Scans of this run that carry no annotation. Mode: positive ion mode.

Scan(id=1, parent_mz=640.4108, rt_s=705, peakList=[(87.042, 5), (158.965, 4), (200.955, 5), (216.923, 4), (226.949, 10), (309.285, 6), (617.408, 6), (637.405, 6), (638.433, 7), (640.413, 100)])

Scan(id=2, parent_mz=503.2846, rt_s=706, peakList=[(101.069, 4), (158.963, 5), (184.892, 7), (252.877, 11), (309.276, 5), (399.231, 4), (457.281, 23), (458.279, 11), (500.371, 5), (500.402, 6), (501.353, 16), (503.284, 100)])

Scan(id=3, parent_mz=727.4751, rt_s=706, peakList=[(87.046, 13), (157.123, 5), (158.967, 10), (226.952, 18), (309.285, 12), (320.864, 6), (685.442, 7), (686.447, 11), (704.983, 6), (705.476, 5), (724.501, 5), (724.820, 46), (725.154, 55), (725.314, 5), (725.489, 33), (725.823, 17), (727.474, 100)])

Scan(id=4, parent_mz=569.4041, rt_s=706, peakList=[(90.976, 18), (158.965, 27), (159.972, 4), (226.953, 50), (227.958, 4), (283.283, 3), (311.318, 3), (553.285, 3), (553.369, 4), (567.390, 68), (567.502, 5), (569.404, 100)])

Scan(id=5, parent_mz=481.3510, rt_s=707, peakList=[(90.978, 5), (158.968, 6), (465.232, 6), (479.248, 28), (479.338, 57), (481.351, 100)])

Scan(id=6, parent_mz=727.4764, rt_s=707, peakList=[(87.045, 9), (90.975, 5), (158.965, 10), (216.925, 8), (226.952, 19), (309.282, 13), (320.868, 6), (685.446, 9), (686.440, 5), (686.802, 5), (704.486, 4), (705.484, 5), (723.998, 4), (724.814, 27), (725.151, 49), (725.487, 39), (725.819, 11), (727.478, 100)])

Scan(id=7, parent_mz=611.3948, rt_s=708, peakList=[(90.976, 8), (158.964, 6), (200.954, 11), (272.976, 4), (283.263, 7), (309.279, 12), (567.380, 4), (588.393, 5), (597.396, 5), (609.249, 4), (609.315, 9), (609.508, 6), (611.404, 100)])

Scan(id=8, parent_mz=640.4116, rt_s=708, peakList=[(87.045, 9), (158.964, 9), (216.925, 8), (226.953, 11), (283.261, 7), (309.279, 10), (311.298, 7), (617.409, 8), (617.919, 7), (637.323, 5), (637.405, 6), (640.414, 100)])

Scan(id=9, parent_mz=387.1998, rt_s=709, peakList=[(184.888, 15), (283.156, 6), (341.196, 24), (385.258, 13), (385.292, 7), (387.202, 100)])

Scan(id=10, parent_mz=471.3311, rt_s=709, peakList=[(184.891, 3), (200.956, 5), (469.310, 8), (471.330, 100)])

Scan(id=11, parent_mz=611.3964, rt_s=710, peakList=[(87.045, 5), (90.977, 5), (158.967, 6), (200.952, 10), (216.922, 3), (226.949, 4), (283.265, 8), (309.280, 13), (310.279, 5), (567.354, 5), (588.392, 7), (597.394, 3), (609.300, 8), (609.416, 6), (611.404, 100)])

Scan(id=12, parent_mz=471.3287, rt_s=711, peakList=[(132.986, 4), (200.955, 4), (469.313, 7), (471.332, 100)])

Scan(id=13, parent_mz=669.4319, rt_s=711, peakList=[(87.045, 12), (90.975, 5), (158.964, 37), (226.953, 60), (283.266, 5), (362.931, 5), (646.934, 5), (666.780, 24), (666.892, 4), (667.106, 17), (667.305, 4), (667.452, 28), (667.790, 8), (669.431, 100)])

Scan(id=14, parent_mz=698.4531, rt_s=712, peakList=[(87.044, 11), (90.976, 6), (158.965, 24), (203.128, 5), (226.953, 54), (283.265, 6), (309.279, 18), (310.285, 5), (362.923, 7), (559.522, 5), (695.343, 5), (695.458, 11), (695.806, 18), (696.133, 11), (696.355, 6), (696.460, 9), (696.806, 13), (698.454, 100)])

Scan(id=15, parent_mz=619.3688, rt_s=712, peakList=[(87.042, 4), (107.968, 4), (158.966, 4), (216.924, 4), (289.943, 4), (351.960, 4), (415.967, 4), (455.985, 4), (475.995, 5), (477.990, 9), (540.008, 40), (558.008, 10), (573.372, 9), (616.415, 6), (616.464, 5), (616.582, 10), (617.416, 26), (619.367, 100)])

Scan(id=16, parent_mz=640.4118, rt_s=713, peakList=[(89.058, 5), (133.087, 5), (158.963, 8), (162.997, 4), (226.950, 10), (309.276, 5), (617.411, 9), (637.228, 5), (640.411, 100)])

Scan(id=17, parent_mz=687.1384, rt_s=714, peakList=[(87.044, 3), (90.976, 2), (99.079, 2), (117.090, 4), (140.978, 2), (158.963, 4), (175.132, 2), (226.952, 5), (233.175, 2), (310.284, 3), (639.395, 2), (670.781, 2), (671.139, 3), (683.952, 2), (684.452, 3), (685.367, 3), (685.451, 16), (687.139, 100)])

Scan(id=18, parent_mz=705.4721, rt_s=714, peakList=[(87.043, 10), (90.976, 5), (158.964, 11), (203.131, 6), (216.926, 5), (226.953, 62), (294.940, 8), (356.219, 5), (362.929, 11), (669.940, 5), (686.118, 6), (686.460, 5), (686.804, 11), (687.474, 7), (701.457, 5), (702.485, 15), (703.466, 17), (705.470, 100)])

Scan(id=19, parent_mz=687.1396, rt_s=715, peakList=[(87.046, 6), (117.092, 4), (158.965, 3), (175.135, 4), (216.922, 3), (218.921, 3), (226.949, 3), (313.206, 2), (654.420, 3), (670.786, 2), (683.454, 2), (684.456, 5), (685.319, 3), (685.357, 3), (685.449, 25), (687.139, 100)])

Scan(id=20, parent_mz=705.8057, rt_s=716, peakList=[(87.043, 8), (90.977, 4), (117.093, 5), (158.963, 8), (203.130, 6), (226.952, 45), (294.940, 4), (362.928, 11), (430.914, 4), (669.932, 5), (686.124, 4), (686.443, 4), (686.785, 8), (687.141, 10), (690.138, 4), (702.476, 7), (703.467, 8), (705.802, 100)])

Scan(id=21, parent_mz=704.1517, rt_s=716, peakList=[(87.045, 25), (90.977, 14), (158.965, 32), (200.123, 7), (203.130, 7), (226.952, 100), (261.167, 6), (362.928, 13), (475.288, 7), (669.435, 7), (669.932, 7), (686.805, 8), (690.140, 13), (690.474, 10), (700.475, 9), (701.394, 12), (701.474, 42), (702.481, 18)])

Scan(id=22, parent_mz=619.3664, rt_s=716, peakList=[(90.977, 3), (158.962, 3), (216.924, 3), (226.953, 4), (393.973, 6), (413.982, 3), (455.992, 3), (475.986, 4), (477.992, 11), (540.008, 20), (558.015, 7), (616.406, 5), (616.453, 5), (616.590, 7), (617.357, 6), (617.407, 24), (617.463, 9), (619.368, 100)])

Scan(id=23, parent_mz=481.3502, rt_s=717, peakList=[(90.977, 11), (226.955, 5), (465.228, 11), (479.250, 37), (479.338, 76), (481.351, 100)])

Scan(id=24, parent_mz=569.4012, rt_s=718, peakList=[(90.977, 19), (158.965, 41), (162.997, 4), (226.953, 45), (294.940, 3), (553.376, 6), (567.260, 4), (567.304, 12), (567.388, 83), (567.859, 6), (569.402, 100)])

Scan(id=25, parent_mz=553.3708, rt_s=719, peakList=[(80.949, 3), (153.141, 3), (158.964, 10), (216.922, 6), (282.319, 3), (507.343, 3), (550.630, 100), (551.358, 4), (551.633, 52), (553.372, 62)])

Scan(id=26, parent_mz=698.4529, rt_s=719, peakList=[(87.044, 12), (90.977, 6), (158.964, 23), (175.130, 10), (203.126, 6), (226.895, 4), (226.952, 67), (283.265, 6), (309.278, 17), (559.518, 6), (653.376, 5), (675.444, 6), (695.433, 5), (695.800, 5), (696.131, 6), (696.472, 8), (696.808, 12), (698.453, 100)])

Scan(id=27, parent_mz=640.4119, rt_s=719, peakList=[(133.084, 5), (158.964, 9), (177.114, 4), (243.937, 8), (309.281, 6), (617.413, 5), (637.306, 8), (638.100, 4), (640.415, 100)])

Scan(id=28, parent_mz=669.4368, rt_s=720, peakList=[(87.045, 9), (90.976, 12), (158.963, 22), (162.998, 5), (226.952, 59), (283.262, 10), (309.282, 8), (311.295, 6), (362.932, 9), (666.688, 4), (666.768, 11), (667.110, 16), (667.272, 7), (667.449, 12), (667.801, 8), (669.432, 100)])

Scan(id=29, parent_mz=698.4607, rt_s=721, peakList=[(81.032, 7), (87.044, 26), (88.047, 5), (90.975, 16), (158.964, 29), (203.130, 9), (226.952, 57), (283.263, 6), (309.281, 14), (310.284, 7), (311.295, 11), (362.930, 5), (695.368, 7), (695.446, 12), (696.138, 12), (696.422, 5), (696.467, 10), (698.456, 100)])

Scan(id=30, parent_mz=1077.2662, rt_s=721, peakList=[(133.087, 6), (226.949, 13), (283.267, 11), (309.278, 45), (310.289, 7), (311.294, 62), (312.298, 14), (430.917, 7), (1045.746, 6), (1073.463, 5), (1073.709, 5), (1074.374, 5), (1074.706, 11), (1074.774, 7), (1075.236, 10), (1075.731, 5), (1077.261, 100)])

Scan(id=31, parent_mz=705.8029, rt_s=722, peakList=[(87.045, 11), (90.976, 2), (158.964, 4), (203.132, 4), (226.952, 16), (258.165, 2), (261.170, 2), (362.931, 2), (417.253, 2), (475.292, 2), (533.328, 2), (690.130, 3), (690.470, 3), (690.814, 2), (691.146, 2), (702.479, 2), (703.490, 3), (705.803, 100)])

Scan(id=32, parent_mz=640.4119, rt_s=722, peakList=[(90.976, 6), (133.093, 5), (158.962, 9), (177.113, 5), (200.944, 5), (216.922, 8), (226.955, 12), (597.387, 8), (617.413, 9), (637.415, 7), (638.314, 5), (638.442, 7), (640.413, 100)])

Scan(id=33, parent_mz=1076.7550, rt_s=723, peakList=[(95.087, 6), (226.954, 10), (265.243, 7), (309.244, 5), (309.279, 32), (310.286, 10), (311.293, 63), (312.299, 9), (313.294, 6), (362.930, 5), (498.890, 5), (1047.208, 5), (1051.366, 5), (1072.725, 6), (1074.755, 13), (1075.254, 12), (1076.767, 100)])

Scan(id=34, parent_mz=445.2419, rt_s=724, peakList=[(90.978, 6), (107.966, 5), (158.964, 6), (341.193, 5), (399.237, 18), (443.252, 5), (443.335, 27), (445.241, 100)])

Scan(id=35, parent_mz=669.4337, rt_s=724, peakList=[(80.947, 5), (87.045, 19), (90.975, 10), (158.963, 30), (226.951, 56), (283.265, 7), (311.295, 7), (646.434, 6), (646.937, 8), (666.651, 7), (666.770, 14), (667.112, 28), (667.394, 10), (667.438, 24), (667.537, 7), (667.795, 5), (669.432, 100)])

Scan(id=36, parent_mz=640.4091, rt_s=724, peakList=[(87.042, 12), (216.921, 7), (226.951, 7), (309.279, 10), (617.911, 6), (637.293, 9), (637.395, 8), (640.413, 100)])

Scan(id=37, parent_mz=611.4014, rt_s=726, peakList=[(87.045, 9), (158.965, 11), (200.954, 16), (216.924, 10), (226.953, 9), (283.266, 10), (309.280, 16), (310.284, 6), (609.058, 6), (609.312, 7), (609.361, 5), (609.404, 5), (611.404, 100)])

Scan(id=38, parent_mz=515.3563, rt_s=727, peakList=[(90.975, 6), (107.965, 5), (158.962, 4), (184.890, 7), (226.954, 4), (243.948, 5), (469.323, 9), (512.428, 6), (513.339, 10), (513.422, 4), (515.356, 100)])

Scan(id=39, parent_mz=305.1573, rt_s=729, peakList=[(212.237, 3), (289.125, 8), (303.143, 19), (305.157, 100)])

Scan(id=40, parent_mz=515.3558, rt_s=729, peakList=[(90.974, 7), (107.968, 6), (158.964, 7), (184.891, 6), (226.955, 7), (262.872, 5), (469.341, 5), (513.347, 9), (515.355, 100)])

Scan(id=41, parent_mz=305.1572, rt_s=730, peakList=[(91.055, 7), (289.124, 12), (303.142, 18), (305.158, 100)])

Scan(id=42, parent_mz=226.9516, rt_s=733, peakList=[(90.977, 100), (107.061, 17), (116.972, 12), (117.979, 11), (118.966, 12), (124.087, 7), (131.061, 5), (148.087, 24), (158.963, 9), (172.086, 9), (189.114, 24), (213.114, 6)])

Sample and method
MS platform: maXis
Study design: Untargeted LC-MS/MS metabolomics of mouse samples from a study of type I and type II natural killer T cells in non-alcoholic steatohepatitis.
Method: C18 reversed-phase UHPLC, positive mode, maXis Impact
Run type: blank
Study: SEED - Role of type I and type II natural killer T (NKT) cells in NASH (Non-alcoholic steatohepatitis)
